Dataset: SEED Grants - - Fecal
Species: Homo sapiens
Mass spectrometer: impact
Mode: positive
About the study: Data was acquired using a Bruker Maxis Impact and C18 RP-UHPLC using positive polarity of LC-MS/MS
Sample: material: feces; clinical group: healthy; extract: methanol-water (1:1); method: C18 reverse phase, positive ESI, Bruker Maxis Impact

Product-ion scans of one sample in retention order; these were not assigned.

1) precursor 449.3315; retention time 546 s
165.1418; 0.07 | 187.0410; 0.05 | 337.1153; 0.05 | 447.2567; 0.08 | 447.3311; 1.00 | 449.3357; 0.36

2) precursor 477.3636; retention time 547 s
135.0029; 0.04 | 219.1047; 0.05 | 251.0492; 0.04 | 363.1750; 0.06 | 462.4236; 0.05 | 474.3615; 0.04 | 475.2746; 0.03 | 475.3436; 0.10 | 477.3621; 1.00

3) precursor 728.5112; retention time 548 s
117.0933; 0.01 | 599.4402; 0.01 | 724.9824; 0.07 | 725.5103; 0.28 | 725.8466; 0.31 | 725.9867; 0.02 | 726.1824; 0.21 | 726.5127; 0.11 | 726.8523; 0.05 | 728.5119; 1.00

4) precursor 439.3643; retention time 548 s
123.1187; 0.03 | 149.1329; 0.03 | 233.0799; 0.05 | 233.1554; 0.04 | 301.2236; 0.05 | 436.4016; 1.00 | 437.4063; 0.52 | 439.3658; 0.71

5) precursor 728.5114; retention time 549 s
389.2583; 0.01 | 447.2993; 0.01 | 724.9827; 0.04 | 725.5108; 0.16 | 725.8471; 0.18 | 725.9853; 0.01 | 726.1813; 0.13 | 726.5159; 0.07 | 726.8506; 0.02 | 728.5123; 1.00

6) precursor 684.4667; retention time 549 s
338.1139; 0.03 | 365.1440; 0.05 | 366.1455; 0.06 | 367.1476; 0.04 | 661.4604; 0.03 | 680.9550; 0.17 | 681.4548; 0.11 | 681.9645; 0.03 | 682.4634; 0.03 | 684.4677; 1.00

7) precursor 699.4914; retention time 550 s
177.1159; 0.03 | 226.9525; 0.04 | 349.1869; 0.03 | 401.2350; 0.05 | 696.4724; 0.08 | 696.5452; 0.05 | 696.9690; 0.04 | 697.4720; 0.12 | 697.9765; 0.09 | 699.4911; 1.00

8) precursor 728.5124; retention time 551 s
117.0927; 0.01 | 389.2563; 0.01 | 447.3001; 0.01 | 724.9825; 0.02 | 725.5094; 0.09 | 725.8461; 0.10 | 726.1806; 0.07 | 726.5145; 0.04 | 726.8524; 0.01 | 728.5121; 1.00

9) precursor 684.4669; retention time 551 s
365.1401; 0.03 | 366.1430; 0.03 | 367.1507; 0.03 | 661.4614; 0.04 | 661.9668; 0.02 | 680.9537; 0.16 | 681.4548; 0.11 | 681.9552; 0.05 | 682.4555; 0.04 | 684.4661; 1.00

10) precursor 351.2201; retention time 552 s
333.2140; 0.06 | 349.2054; 0.21 | 351.2215; 1.00

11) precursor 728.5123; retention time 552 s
337.1115; 0.01 | 447.3017; 0.01 | 563.3860; 0.01 | 724.9801; 0.01 | 725.5101; 0.07 | 725.8465; 0.08 | 726.1808; 0.05 | 726.5154; 0.03 | 726.8487; 0.01 | 728.5118; 1.00

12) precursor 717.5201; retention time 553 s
117.0922; 0.71 | 157.1061; 0.42 | 175.1352; 0.52 | 389.2576; 0.89 | 447.2991; 1.00 | 505.3434; 0.75 | 563.3882; 0.54 | 621.4275; 0.54 | 679.4705; 0.44 | 715.5477; 0.35

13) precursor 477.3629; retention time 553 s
307.1169; 0.02 | 462.4112; 0.04 | 474.3568; 0.02 | 475.3083; 0.03 | 475.3410; 0.03 | 475.4188; 0.02 | 477.3629; 1.00

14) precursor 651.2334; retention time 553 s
337.1102; 1.00 | 338.1138; 0.21 | 339.1165; 0.02 | 648.4548; 0.10 | 648.9563; 0.07 | 649.3383; 0.82 | 649.4456; 0.06

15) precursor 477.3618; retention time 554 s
249.0699; 0.01 | 306.1367; 0.01 | 337.1146; 0.01 | 361.1996; 0.02 | 362.1985; 0.03 | 363.2047; 0.02 | 462.4164; 0.01 | 475.3163; 0.02 | 475.3848; 0.01 | 477.3629; 1.00

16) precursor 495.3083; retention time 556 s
90.9782; 0.02 | 158.9673; 0.05 | 226.9596; 0.04 | 261.1120; 0.02 | 492.3866; 0.05 | 493.3387; 0.17 | 493.3987; 0.02 | 493.5582; 0.02 | 493.6674; 0.07 | 495.3088; 1.00

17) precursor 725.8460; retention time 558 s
389.2575; 0.03 | 447.3005; 0.03 | 467.3159; 0.03 | 563.3873; 0.02 | 593.3380; 0.02 | 621.3380; 0.03 | 667.3452; 0.04 | 723.4061; 0.21 | 723.5163; 0.02 | 725.8457; 1.00

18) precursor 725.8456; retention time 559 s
409.2722; 0.02 | 438.2972; 0.02 | 467.3186; 0.02 | 496.3382; 0.02 | 563.3875; 0.02 | 621.3378; 0.03 | 667.3419; 0.05 | 723.4061; 0.29 | 723.5051; 0.02 | 725.8464; 1.00

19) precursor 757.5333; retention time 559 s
175.1375; 0.01 | 445.2453; 0.01 | 694.5876; 0.01 | 727.4991; 0.01 | 728.5111; 0.02 | 729.0092; 0.01 | 754.5151; 0.02 | 755.5240; 0.02 | 755.5748; 0.03 | 757.5336; 1.00

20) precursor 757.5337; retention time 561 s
117.0923; 0.01 | 175.1350; 0.01 | 389.2562; 0.01 | 447.2984; 0.01 | 505.3453; 0.01 | 563.3879; 0.01 | 754.5137; 0.01 | 755.5190; 0.01 | 755.5785; 0.01 | 757.5340; 1.00

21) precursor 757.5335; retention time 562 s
117.0927; 0.01 | 389.2585; 0.01 | 447.2999; 0.01 | 505.3425; 0.01 | 563.3871; 0.01 | 621.4270; 0.01 | 679.4712; 0.01 | 757.5336; 1.00

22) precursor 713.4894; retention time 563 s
262.2551; 0.03 | 409.2747; 0.03 | 438.2982; 0.02 | 496.3366; 0.03 | 505.3427; 0.03 | 690.9900; 0.02 | 709.9757; 0.03 | 710.4248; 0.03 | 711.5472; 0.05 | 713.4882; 1.00

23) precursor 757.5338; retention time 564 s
117.0926; 0.01 | 389.2573; 0.01 | 447.3000; 0.01 | 505.3441; 0.01 | 563.3851; 0.01 | 621.4288; 0.01 | 757.5342; 1.00

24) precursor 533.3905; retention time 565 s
90.9781; 0.01 | 249.1128; 0.02 | 261.1135; 0.01 | 275.1311; 0.01 | 337.1119; 0.01 | 530.3800; 0.01 | 530.5099; 0.01 | 531.3946; 0.23 | 531.5128; 0.01 | 533.3909; 1.00

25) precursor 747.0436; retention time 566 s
117.0919; 0.60 | 389.2578; 0.70 | 447.2997; 0.77 | 505.3415; 0.69 | 563.3862; 0.67 | 621.4293; 0.53 | 679.4721; 0.44 | 725.5117; 0.89 | 725.8457; 1.00 | 726.1816; 0.64

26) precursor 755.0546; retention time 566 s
175.1349; 0.67 | 389.2563; 0.59 | 447.2993; 1.00 | 505.3439; 0.98 | 563.3856; 0.85 | 621.4286; 0.87 | 679.4704; 0.67 | 751.5216; 0.69 | 751.8370; 0.70 | 752.5037; 0.61

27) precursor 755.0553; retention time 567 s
175.1353; 0.64 | 389.2555; 0.92 | 447.2990; 1.00 | 505.3448; 1.00 | 563.3873; 0.72 | 621.4255; 0.70 | 679.4704; 0.67 | 751.5051; 0.83 | 751.8343; 0.99 | 752.5048; 0.73

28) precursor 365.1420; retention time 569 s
90.9777; 0.18 | 105.0339; 0.02 | 158.9673; 0.14 | 161.0230; 0.02 | 226.9522; 0.05 | 243.1034; 0.06 | 300.8877; 0.03 | 363.2200; 0.05 | 363.3811; 0.02 | 365.1423; 1.00

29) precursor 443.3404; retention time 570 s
259.0347; 0.05 | 315.1011; 0.03 | 333.1149; 0.03 | 343.1768; 0.02 | 389.1728; 0.05 | 440.5201; 0.03 | 441.3205; 0.03 | 443.3427; 1.00

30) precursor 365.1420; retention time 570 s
90.9786; 0.18 | 105.0331; 0.03 | 158.9665; 0.15 | 226.9565; 0.04 | 243.1031; 0.11 | 300.8932; 0.02 | 363.2174; 0.05 | 365.1419; 1.00

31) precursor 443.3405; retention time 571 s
259.0399; 0.02 | 315.1041; 0.02 | 389.1763; 0.07 | 441.3235; 0.06 | 443.3412; 1.00

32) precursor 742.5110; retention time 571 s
226.9564; 0.02 | 447.2976; 0.02 | 563.3835; 0.02 | 719.5062; 0.02 | 720.0096; 0.02 | 725.5124; 0.06 | 725.8394; 0.02 | 739.5802; 0.05 | 740.5817; 0.02 | 742.5090; 1.00

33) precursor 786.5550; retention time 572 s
117.0928; 0.01 | 447.3011; 0.01 | 505.3408; 0.01 | 563.3821; 0.01 | 679.4688; 0.01 | 757.5342; 0.01 | 783.5618; 0.01 | 783.6059; 0.01 | 784.6092; 0.01 | 786.5551; 1.00

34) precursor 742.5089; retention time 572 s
337.1120; 0.01 | 719.5117; 0.02 | 720.0032; 0.03 | 725.5156; 0.06 | 725.8492; 0.03 | 726.1783; 0.01 | 739.5813; 0.05 | 740.5107; 0.01 | 740.5857; 0.03 | 742.5092; 1.00

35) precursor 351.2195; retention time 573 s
333.2111; 0.11 | 349.1541; 0.04 | 349.2032; 0.22 | 351.2200; 1.00

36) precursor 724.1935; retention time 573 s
409.2724; 0.30 | 438.2951; 0.42 | 467.3164; 0.40 | 496.3403; 0.27 | 720.4962; 0.57 | 721.0010; 0.75 | 721.5259; 1.00 | 722.1539; 0.37 | 722.4884; 0.54 | 722.5322; 0.47

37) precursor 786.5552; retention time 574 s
117.0920; 0.01 | 389.2571; 0.01 | 447.3016; 0.01 | 505.3415; 0.01 | 563.3855; 0.01 | 621.4286; 0.01 | 679.4688; 0.01 | 783.6071; 0.01 | 786.5549; 1.00

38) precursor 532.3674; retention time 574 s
261.1514; 0.08 | 275.1648; 0.05 | 463.3652; 0.02 | 505.3383; 0.04 | 529.3771; 0.07 | 529.8253; 0.02 | 530.3748; 0.04 | 530.5020; 0.03 | 532.3704; 1.00

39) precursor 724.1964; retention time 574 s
409.2743; 0.39 | 438.2967; 0.62 | 447.3005; 0.43 | 467.3137; 0.43 | 496.3404; 0.44 | 505.3436; 0.43 | 720.4971; 0.40 | 720.9957; 0.59 | 721.5246; 1.00 | 722.5311; 0.79

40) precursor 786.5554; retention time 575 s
117.0928; 0.01 | 389.2569; 0.01 | 447.3016; 0.01 | 505.3426; 0.01 | 563.3867; 0.01 | 621.4282; 0.01 | 679.4729; 0.01 | 786.5553; 1.00

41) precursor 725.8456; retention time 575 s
380.2545; 0.01 | 409.2746; 0.02 | 438.2954; 0.02 | 438.7977; 0.01 | 467.3165; 0.02 | 496.3403; 0.01 | 505.3432; 0.01 | 525.3605; 0.01 | 679.4712; 0.01 | 725.8467; 1.00

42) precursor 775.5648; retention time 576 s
117.0926; 0.63 | 157.1056; 0.29 | 175.1353; 0.55 | 389.2586; 0.81 | 447.3025; 1.00 | 505.3447; 0.80 | 563.3856; 0.69 | 621.4293; 0.59 | 679.4716; 0.48 | 737.5144; 0.35

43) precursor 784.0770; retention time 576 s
117.0927; 0.58 | 175.1353; 0.51 | 186.1269; 0.47 | 389.2580; 0.64 | 447.3012; 1.00 | 505.3430; 0.83 | 563.3849; 0.95 | 621.4290; 0.68 | 679.4697; 0.74 | 737.5104; 0.54

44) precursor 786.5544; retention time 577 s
389.2549; 0.01 | 447.3001; 0.01 | 505.3421; 0.01 | 563.3861; 0.01 | 621.4272; 0.01 | 679.4737; 0.01 | 786.5549; 1.00

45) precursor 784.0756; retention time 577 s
117.0920; 0.78 | 157.1056; 0.53 | 175.1357; 0.65 | 389.2583; 1.00 | 447.3008; 0.95 | 505.3431; 0.98 | 563.3862; 0.83 | 621.4301; 0.86 | 679.4742; 0.84 | 737.5115; 0.54

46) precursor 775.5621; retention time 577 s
117.0923; 0.83 | 175.1347; 0.72 | 186.1272; 0.43 | 389.2578; 1.00 | 447.2986; 0.90 | 505.3430; 0.85 | 563.3856; 0.91 | 621.4313; 0.66 | 679.4686; 0.63 | 737.5138; 0.50

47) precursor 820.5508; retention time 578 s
785.5497; 0.05 | 786.0541; 0.04 | 786.5557; 1.00 | 787.0564; 0.88 | 787.5569; 0.54 | 788.0610; 0.19 | 788.5610; 0.04 | 802.9034; 0.03 | 803.2394; 0.04 | 817.5709; 0.02

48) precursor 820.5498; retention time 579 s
785.5446; 0.05 | 786.0487; 0.04 | 786.5552; 1.00 | 787.0558; 0.86 | 787.5583; 0.52 | 788.0604; 0.18 | 788.5596; 0.05 | 802.9031; 0.04 | 803.2352; 0.04 | 817.5644; 0.02

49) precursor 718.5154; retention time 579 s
380.2502; 0.50 | 409.2760; 0.78 | 438.2957; 1.00 | 447.2984; 0.64 | 467.3148; 0.59 | 467.8191; 0.42 | 496.3358; 0.81 | 525.3615; 0.62 | 715.4865; 0.50 | 715.5371; 0.39

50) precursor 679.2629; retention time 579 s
158.9675; 0.02 | 226.9548; 0.03 | 337.1101; 0.44 | 338.1143; 0.08 | 365.1418; 1.00 | 366.1437; 0.22 | 367.1466; 0.02 | 676.4885; 0.03 | 677.4620; 0.06 | 677.5012; 0.06

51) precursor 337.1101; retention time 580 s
267.1584; 0.03 | 335.1866; 0.12 | 337.1100; 1.00

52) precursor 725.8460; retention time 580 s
409.2705; 0.02 | 438.2950; 0.02 | 438.7951; 0.01 | 447.3011; 0.01 | 467.3159; 0.02 | 467.8163; 0.01 | 496.3353; 0.01 | 525.3577; 0.01 | 679.4721; 0.01 | 725.8453; 1.00

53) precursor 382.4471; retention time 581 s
85.1035; 0.03 | 107.9673; 0.03 | 186.2244; 0.03 | 382.4455; 1.00

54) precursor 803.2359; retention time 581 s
438.2973; 0.03 | 467.3172; 0.03 | 467.8213; 0.02 | 525.3619; 0.02 | 771.5291; 0.04 | 772.0342; 0.04 | 800.1884; 0.02 | 800.5291; 0.02 | 801.5608; 0.04 | 803.2368; 1.00

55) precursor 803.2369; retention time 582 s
438.2997; 0.02 | 467.3187; 0.02 | 496.3401; 0.02 | 525.3568; 0.03 | 737.5109; 0.02 | 771.5277; 0.04 | 772.0294; 0.03 | 799.5319; 0.02 | 801.5618; 0.04 | 803.2369; 1.00

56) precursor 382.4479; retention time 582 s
107.9661; 0.03 | 382.4468; 1.00

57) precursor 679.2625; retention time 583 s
226.9556; 0.03 | 337.1100; 0.43 | 338.1125; 0.11 | 357.2882; 0.03 | 358.2895; 0.02 | 365.1423; 1.00 | 366.1442; 0.24 | 367.1489; 0.03 | 676.4721; 0.02 | 677.4741; 0.07

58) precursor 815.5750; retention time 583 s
117.0938; 0.01 | 505.3377; 0.01 | 563.3856; 0.01 | 621.4351; 0.01 | 785.5500; 0.01 | 786.5544; 0.08 | 787.0578; 0.05 | 787.5607; 0.01 | 813.5664; 0.01 | 815.5760; 1.00

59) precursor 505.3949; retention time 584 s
488.4412; 0.04 | 503.3075; 0.05 | 503.3535; 0.09 | 505.3954; 1.00

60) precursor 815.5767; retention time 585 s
389.2566; 0.01 | 447.3000; 0.01 | 505.3461; 0.01 | 563.3862; 0.01 | 621.4279; 0.01 | 679.4714; 0.01 | 786.5543; 0.01 | 815.5767; 1.00

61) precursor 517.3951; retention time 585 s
158.9664; 0.02 | 226.9535; 0.02 | 233.1176; 1.00 | 234.1216; 0.18 | 235.1329; 0.12 | 251.1290; 0.04 | 515.3639; 0.04 | 517.3915; 0.38

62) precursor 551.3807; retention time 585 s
142.9402; 0.04 | 265.1434; 0.02 | 337.1084; 0.02 | 338.1121; 0.01 | 548.4091; 0.04 | 549.3845; 0.02 | 549.4166; 0.04 | 549.4954; 0.01 | 549.8735; 0.01 | 551.3805; 1.00

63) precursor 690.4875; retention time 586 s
216.9293; 0.03 | 226.9537; 0.04 | 625.4308; 0.08 | 626.4293; 0.02 | 687.4841; 0.06 | 687.5397; 0.05 | 688.1334; 0.03 | 688.4789; 0.05 | 688.7979; 0.03 | 690.4826; 1.00

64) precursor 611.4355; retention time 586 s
267.1585; 0.13 | 331.1604; 0.04 | 337.1081; 0.07 | 607.9240; 0.11 | 608.1732; 0.21 | 608.4246; 0.14 | 608.6748; 0.11 | 609.4125; 0.10 | 609.6487; 0.04 | 611.4357; 1.00

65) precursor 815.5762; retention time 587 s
117.0916; 0.01 | 389.2570; 0.01 | 447.3007; 0.01 | 505.3429; 0.01 | 563.3858; 0.01 | 621.4269; 0.01 | 679.4714; 0.01 | 815.5761; 1.00

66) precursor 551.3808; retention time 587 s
142.9395; 0.04 | 265.1420; 0.01 | 337.1129; 0.01 | 338.1152; 0.01 | 389.2575; 0.01 | 447.2987; 0.01 | 549.3757; 0.01 | 549.4229; 0.02 | 551.3804; 1.00

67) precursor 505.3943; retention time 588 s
184.8927; 0.05 | 488.4370; 0.06 | 502.3716; 0.04 | 503.3658; 0.15 | 503.4614; 0.06 | 505.3944; 1.00

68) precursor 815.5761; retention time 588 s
117.0925; 0.01 | 389.2577; 0.01 | 447.3008; 0.01 | 505.3435; 0.01 | 563.3860; 0.01 | 621.4280; 0.01 | 679.4711; 0.01 | 815.5760; 1.00

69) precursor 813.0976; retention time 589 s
117.0923; 0.59 | 186.1279; 0.53 | 389.2574; 0.90 | 447.2996; 0.99 | 505.3427; 1.00 | 563.3857; 0.94 | 621.4283; 0.96 | 679.4703; 0.77 | 737.5149; 0.60 | 795.5539; 0.55

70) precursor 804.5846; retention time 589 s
117.0921; 0.09 | 175.1367; 0.08 | 389.2567; 0.10 | 447.3006; 0.13 | 505.3424; 0.12 | 563.3854; 0.10 | 621.4296; 0.10 | 679.4707; 0.09 | 801.5547; 0.09 | 802.9020; 1.00

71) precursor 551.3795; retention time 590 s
142.9409; 0.04 | 338.1152; 0.01 | 389.2563; 0.01 | 447.3005; 0.01 | 505.3449; 0.01 | 548.4285; 0.01 | 549.4113; 0.01 | 551.3804; 1.00

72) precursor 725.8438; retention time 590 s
409.2729; 0.01 | 438.2944; 0.01 | 447.2970; 0.01 | 467.3174; 0.02 | 496.3392; 0.02 | 554.3799; 0.01 | 679.4753; 0.01 | 722.4890; 0.02 | 722.8306; 0.01 | 725.8455; 1.00

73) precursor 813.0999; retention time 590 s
117.0923; 0.62 | 175.1354; 0.58 | 186.1261; 0.56 | 389.2578; 0.70 | 447.2995; 0.90 | 505.3414; 1.00 | 563.3870; 0.81 | 621.4284; 0.67 | 679.4706; 0.77 | 737.5134; 0.64

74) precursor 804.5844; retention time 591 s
117.0913; 0.08 | 389.2571; 0.11 | 447.2995; 0.12 | 505.3422; 0.11 | 563.3864; 0.11 | 621.4287; 0.10 | 679.4698; 0.09 | 801.0538; 0.22 | 801.5544; 0.16 | 802.9020; 1.00

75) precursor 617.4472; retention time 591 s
331.1549; 0.07 | 333.1730; 0.17 | 334.1754; 0.05 | 415.9768; 0.04 | 476.0009; 0.05 | 477.9944; 0.09 | 540.0103; 0.21 | 558.0251; 0.09 | 615.4354; 0.21 | 617.4478; 1.00

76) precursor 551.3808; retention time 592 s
142.9393; 0.02 | 389.2530; 0.01 | 447.2959; 0.01 | 505.3481; 0.01 | 551.3799; 1.00

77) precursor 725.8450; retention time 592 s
409.2761; 0.01 | 438.2962; 0.01 | 447.2987; 0.01 | 467.3202; 0.01 | 496.3412; 0.01 | 525.3570; 0.01 | 722.4997; 0.02 | 722.8249; 0.02 | 723.4873; 0.01 | 725.8448; 1.00

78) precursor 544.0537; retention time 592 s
261.1498; 1.00 | 262.1556; 0.12 | 313.2068; 0.03 | 337.1112; 0.12 | 380.2534; 0.03 | 389.2548; 0.06 | 409.2719; 0.04 | 447.2957; 0.06 | 505.3447; 0.04 | 541.3577; 0.04

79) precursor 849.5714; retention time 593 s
803.5693; 0.02 | 814.5687; 0.04 | 815.0657; 0.04 | 815.5760; 1.00 | 816.0775; 0.93 | 816.5792; 0.50 | 817.0792; 0.18 | 817.5863; 0.05 | 845.5972; 0.04 | 846.0968; 0.02

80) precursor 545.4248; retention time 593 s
261.1496; 1.00 | 262.1532; 0.15 | 331.2129; 0.03 | 337.1104; 0.17 | 380.2531; 0.03 | 389.2580; 0.07 | 409.2790; 0.03 | 447.2991; 0.11 | 505.3457; 0.04 | 545.4260; 0.52

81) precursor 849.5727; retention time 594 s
814.5667; 0.05 | 815.0781; 0.05 | 815.5771; 1.00 | 816.0790; 1.00 | 816.5814; 0.52 | 817.0816; 0.20 | 817.5828; 0.05 | 845.6042; 0.16 | 846.1038; 0.14 | 846.5959; 0.06

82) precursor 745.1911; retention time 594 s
725.5106; 0.19 | 725.8448; 0.16 | 726.1798; 0.12 | 726.5162; 0.06 | 741.5964; 0.08 | 742.5208; 0.03 | 742.5951; 0.07 | 743.5129; 0.05 | 743.6044; 0.03 | 745.1932; 1.00

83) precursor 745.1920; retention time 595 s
467.3197; 0.03 | 725.5111; 0.17 | 725.8466; 0.18 | 726.1829; 0.11 | 726.5116; 0.04 | 726.8484; 0.03 | 741.6012; 0.08 | 742.6049; 0.07 | 743.5294; 0.05 | 745.1926; 1.00

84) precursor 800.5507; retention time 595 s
117.0922; 0.04 | 389.2593; 0.03 | 438.2976; 0.03 | 447.2984; 0.05 | 505.3473; 0.04 | 563.3830; 0.03 | 679.4772; 0.03 | 737.5151; 0.04 | 795.5568; 0.03 | 800.5508; 1.00

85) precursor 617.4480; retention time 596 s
333.1733; 0.13 | 393.9782; 0.06 | 415.9782; 0.06 | 455.9910; 0.07 | 477.9967; 0.11 | 540.0119; 0.30 | 558.0265; 0.10 | 615.1010; 0.05 | 615.4323; 0.20 | 617.4484; 1.00

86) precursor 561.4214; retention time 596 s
158.9660; 0.03 | 226.9542; 0.02 | 240.9235; 0.02 | 275.1311; 0.01 | 438.2875; 0.01 | 558.4417; 0.01 | 559.4039; 0.11 | 559.4794; 0.02 | 559.5292; 0.03 | 561.4206; 1.00

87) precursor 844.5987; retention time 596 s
389.2552; 0.01 | 447.2977; 0.01 | 815.5773; 0.06 | 816.0808; 0.04 | 816.5771; 0.01 | 841.5978; 0.03 | 841.9324; 0.03 | 842.2673; 0.03 | 842.5958; 0.02 | 844.5974; 1.00

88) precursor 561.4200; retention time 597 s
158.9641; 0.02 | 226.9564; 0.02 | 275.1281; 0.02 | 313.2064; 0.01 | 389.2538; 0.01 | 447.2956; 0.01 | 559.4084; 0.05 | 559.4869; 0.02 | 559.5285; 0.02 | 561.4218; 1.00

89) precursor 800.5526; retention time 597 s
175.1339; 0.03 | 447.3005; 0.03 | 467.3177; 0.05 | 467.8178; 0.03 | 496.3430; 0.03 | 505.3442; 0.03 | 563.3849; 0.03 | 797.5498; 0.03 | 797.6194; 0.03 | 800.5522; 1.00

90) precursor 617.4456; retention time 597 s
333.1735; 0.12 | 393.9775; 0.05 | 455.9929; 0.05 | 476.0052; 0.05 | 477.9978; 0.08 | 540.0128; 0.22 | 558.0275; 0.09 | 614.4553; 0.04 | 615.4299; 0.11 | 617.4481; 1.00

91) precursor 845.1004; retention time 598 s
447.3016; 0.01 | 505.3404; 0.01 | 621.4284; 0.01 | 815.5743; 0.01 | 841.5938; 0.01 | 841.9327; 0.01 | 842.2680; 0.01 | 842.6058; 0.01 | 843.5885; 0.03 | 845.0989; 1.00

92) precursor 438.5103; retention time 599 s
187.2309; 0.03 | 436.2776; 0.03 | 436.4003; 0.14 | 438.5112; 1.00

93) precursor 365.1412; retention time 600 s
90.9775; 0.28 | 158.9656; 0.13 | 161.0229; 0.02 | 163.0794; 0.03 | 184.8931; 0.02 | 226.9576; 0.09 | 243.1026; 0.05 | 363.2190; 0.04 | 363.2535; 0.02 | 365.1414; 1.00

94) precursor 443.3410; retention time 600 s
179.0701; 0.04 | 259.0388; 0.03 | 315.0992; 0.04 | 333.1097; 0.02 | 337.1119; 0.02 | 389.1786; 0.07 | 440.5174; 0.03 | 441.3272; 0.05 | 443.3420; 1.00

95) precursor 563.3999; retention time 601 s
158.9652; 0.09 | 226.9556; 0.19 | 380.2531; 0.09 | 389.2591; 0.14 | 409.2743; 0.06 | 438.2957; 0.11 | 447.2991; 0.11 | 448.3039; 0.05 | 505.3420; 0.07 | 561.4209; 1.00

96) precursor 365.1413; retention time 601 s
90.9776; 0.24 | 105.0357; 0.02 | 158.9657; 0.18 | 163.0758; 0.02 | 226.9555; 0.09 | 243.1035; 0.06 | 349.2019; 0.02 | 363.1880; 0.04 | 363.2200; 0.04 | 365.1411; 1.00

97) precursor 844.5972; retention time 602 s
117.0921; 0.01 | 389.2573; 0.01 | 447.2987; 0.01 | 505.3408; 0.01 | 563.3835; 0.01 | 621.4285; 0.01 | 679.4697; 0.01 | 737.5149; 0.01 | 844.5970; 1.00

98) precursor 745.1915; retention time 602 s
262.2558; 0.03 | 467.3186; 0.02 | 725.5148; 0.03 | 725.8467; 0.04 | 726.1763; 0.02 | 741.5032; 0.02 | 741.5772; 0.02 | 742.5168; 0.02 | 743.5312; 0.02 | 745.1927; 1.00

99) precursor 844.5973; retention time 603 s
389.2567; 0.01 | 447.2994; 0.01 | 505.3422; 0.01 | 563.3860; 0.01 | 621.4286; 0.01 | 679.4734; 0.01 | 737.5131; 0.01 | 844.5969; 1.00

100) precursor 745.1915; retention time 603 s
262.2575; 0.02 | 438.2941; 0.02 | 467.3145; 0.02 | 725.5104; 0.03 | 725.8444; 0.02 | 726.1831; 0.02 | 741.5169; 0.02 | 742.5218; 0.02 | 743.5246; 0.02 | 745.1930; 1.00

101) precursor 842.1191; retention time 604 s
117.0919; 0.53 | 186.1259; 0.53 | 389.2578; 0.66 | 447.2994; 0.88 | 505.3404; 0.98 | 563.3836; 1.00 | 621.4282; 0.77 | 679.4707; 0.96 | 737.5161; 0.69 | 795.5585; 0.56

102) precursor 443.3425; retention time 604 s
179.0693; 0.02 | 233.0829; 0.03 | 259.0370; 0.03 | 315.0988; 0.03 | 333.1067; 0.02 | 389.1776; 0.04 | 440.5163; 0.02 | 441.3244; 0.06 | 441.3602; 0.03 | 443.3405; 1.00

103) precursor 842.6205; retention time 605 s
117.0916; 0.68 | 186.1274; 0.46 | 389.2575; 0.76 | 447.2992; 0.77 | 505.3419; 1.00 | 563.3828; 0.87 | 621.4276; 0.98 | 679.4700; 0.83 | 737.5123; 0.77 | 795.5558; 0.44

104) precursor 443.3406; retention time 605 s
179.0716; 0.06 | 259.0349; 0.04 | 277.0477; 0.02 | 315.1019; 0.04 | 333.1101; 0.04 | 343.1729; 0.02 | 389.1766; 0.04 | 440.5124; 0.03 | 441.3202; 0.09 | 443.3408; 1.00

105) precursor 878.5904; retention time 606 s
843.5931; 0.04 | 844.0901; 0.04 | 844.5966; 1.00 | 845.0986; 0.93 | 845.6007; 0.53 | 846.0999; 0.19 | 846.6017; 0.06 | 874.6224; 0.04 | 875.1271; 0.03 | 875.6223; 0.02

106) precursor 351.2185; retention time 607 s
80.9472; 0.04 | 333.2073; 0.07 | 349.2020; 0.31 | 351.2186; 1.00

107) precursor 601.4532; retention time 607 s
226.9531; 0.02 | 315.1622; 0.06 | 317.1772; 1.00 | 318.1807; 0.23 | 319.1872; 0.04 | 365.1439; 0.04 | 411.3690; 0.42 | 412.3705; 0.10 | 599.4360; 0.06 | 601.4536; 0.27

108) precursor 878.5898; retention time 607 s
843.5921; 0.04 | 844.0847; 0.02 | 844.5959; 1.00 | 845.0980; 0.91 | 845.6022; 0.50 | 846.1027; 0.23 | 846.6053; 0.06 | 874.6232; 0.20 | 875.1219; 0.16 | 875.6284; 0.04

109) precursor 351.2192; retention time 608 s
333.2075; 0.12 | 349.1969; 0.23 | 351.2196; 1.00

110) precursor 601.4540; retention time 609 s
226.9568; 0.03 | 315.1599; 0.03 | 317.1769; 1.00 | 318.1803; 0.22 | 319.1894; 0.04 | 365.1387; 0.06 | 411.3671; 0.24 | 412.3748; 0.07 | 599.4451; 0.05 | 601.4527; 0.33

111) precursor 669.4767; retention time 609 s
158.9657; 0.03 | 226.9555; 0.07 | 317.1704; 0.03 | 365.1428; 0.03 | 666.2047; 0.07 | 666.4755; 0.05 | 666.7237; 0.02 | 667.4659; 0.09 | 667.7927; 0.05 | 669.4769; 1.00

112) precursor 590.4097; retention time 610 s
142.9394; 0.01 | 505.3425; 0.01 | 570.7214; 0.01 | 571.0641; 0.01 | 587.4380; 0.01 | 587.5587; 0.02 | 588.4131; 0.01 | 588.4468; 0.01 | 588.5590; 0.01 | 590.4097; 1.00

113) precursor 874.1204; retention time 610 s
389.2558; 0.01 | 505.3418; 0.01 | 621.4271; 0.01 | 679.4737; 0.01 | 737.5106; 0.01 | 844.5983; 0.05 | 845.1004; 0.04 | 845.6003; 0.02 | 872.6061; 0.05 | 874.1193; 1.00

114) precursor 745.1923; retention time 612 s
380.2512; 0.01 | 409.2739; 0.01 | 438.2941; 0.01 | 447.2988; 0.01 | 467.3124; 0.02 | 467.8191; 0.01 | 496.3352; 0.01 | 679.4691; 0.01 | 737.5172; 0.01 | 745.1916; 1.00

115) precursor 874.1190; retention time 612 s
447.2946; 0.01 | 505.3418; 0.01 | 563.3821; 0.01 | 621.4269; 0.01 | 679.4698; 0.01 | 737.5151; 0.01 | 872.6082; 0.05 | 874.1192; 1.00

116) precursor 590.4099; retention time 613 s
389.2574; 0.01 | 447.2995; 0.01 | 563.3837; 0.01 | 590.4095; 1.00

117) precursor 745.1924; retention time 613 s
380.2505; 0.01 | 409.2744; 0.01 | 438.2957; 0.01 | 447.2996; 0.01 | 467.3160; 0.01 | 505.3441; 0.01 | 525.3604; 0.01 | 679.4702; 0.01 | 737.5110; 0.01 | 745.1919; 1.00

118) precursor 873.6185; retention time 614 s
117.0920; 0.01 | 389.2577; 0.01 | 447.2994; 0.01 | 505.3426; 0.01 | 563.3841; 0.01 | 621.4263; 0.01 | 679.4705; 0.01 | 737.5147; 0.01 | 873.6176; 1.00
